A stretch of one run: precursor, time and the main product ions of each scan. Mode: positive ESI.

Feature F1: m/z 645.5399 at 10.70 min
**minor** 642.622 626.037 337.075 508.374 636.133
**major** 642.778 643.485 337.104 643.941 336.730 641.768 325.086 365.145 641.923 533.316
**dominant** 645.547 642.441 642.112

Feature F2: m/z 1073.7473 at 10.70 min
**minor** 872.723 1024.205 706.822 928.334 1027.698 1069.680 117.090 1053.197 588.378 821.558 320.236 538.001 87.043 880.146 911.648
**major** 1053.713
**dominant** 1073.750 1052.718

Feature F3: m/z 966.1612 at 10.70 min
**minor** 963.683 964.181 962.652 241.927 961.662 883.947 931.579 831.015 943.172 803.559 803.895 935.701 931.351 371.242 796.016 962.515
**major** 963.181
**dominant** 966.154

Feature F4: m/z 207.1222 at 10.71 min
**trace** 190.090 167.105 150.073
**minor** 124.087 83.059 149.087 165.020 84.042
**major** 148.089 166.098
**dominant** 207.122 165.114

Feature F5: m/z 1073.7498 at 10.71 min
**minor** 1053.224 1052.707 1070.259 101.096 824.536 81.031 430.785 911.617 229.099 319.221 995.366 1070.754 1071.290 851.411 779.541
**major** 87.045 1053.718
**dominant** 1073.744

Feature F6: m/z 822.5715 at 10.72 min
**minor** 820.907 87.043 820.235 819.893 818.590 803.570 803.890 81.028 802.876 819.556 432.531 200.122 820.695 175.130 821.059 466.307
**major** 820.559
**dominant** 822.564

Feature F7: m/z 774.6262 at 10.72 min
**minor** 770.615 771.011 708.646 706.150 771.614 645.550 708.615 754.511 389.254 486.012 737.531 626.776 727.161 770.500 725.668 728.609
**major** 707.656
**dominant** 706.637

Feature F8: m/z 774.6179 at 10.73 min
**minor** 771.519 645.549 708.644 728.623 772.495 726.480 175.138 156.084 725.171 769.637 744.827 172.078 677.637 706.461 770.626 90.973
**major** 707.631
**dominant** 706.634

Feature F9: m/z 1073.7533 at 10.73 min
**minor** 712.165 1054.752 1053.246 175.133 313.697 1012.037 457.281 631.390 365.134 649.418 1071.266
**major** 87.044 1070.778 1054.219 1052.737 1053.726 591.379
**dominant** 1073.741

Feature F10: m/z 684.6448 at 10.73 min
**minor** 264.252 101.103 367.141 676.559 118.093 573.391
**major** 282.278 626.438 344.232 337.106 264.275 680.959 339.110
**dominant** 681.569 366.141 684.650 682.566 300.287

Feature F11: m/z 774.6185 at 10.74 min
**trace** 145.098 771.572 230.994 232.129
**minor** 706.559 645.532 708.644 725.832 772.617 770.625 771.516 365.136 707.975 496.348 770.498 100.116
**major** 707.638
**dominant** 706.636

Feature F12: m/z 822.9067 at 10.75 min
**minor** 821.248 802.880 802.556 803.898 819.578 563.397 356.214 806.877 819.651 819.226
**major** 820.237 819.903 820.907 803.217 821.059 87.043
**dominant** 822.902 820.568

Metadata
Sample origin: Homo sapiens
Instrument: maXis
Preparation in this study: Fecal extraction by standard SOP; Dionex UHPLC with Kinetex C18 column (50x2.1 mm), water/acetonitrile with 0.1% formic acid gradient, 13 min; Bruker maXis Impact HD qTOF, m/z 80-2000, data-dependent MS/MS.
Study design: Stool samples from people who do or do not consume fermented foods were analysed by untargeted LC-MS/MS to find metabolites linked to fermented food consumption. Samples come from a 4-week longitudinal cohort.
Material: feces
Data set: Danone fermentation study
MassIVE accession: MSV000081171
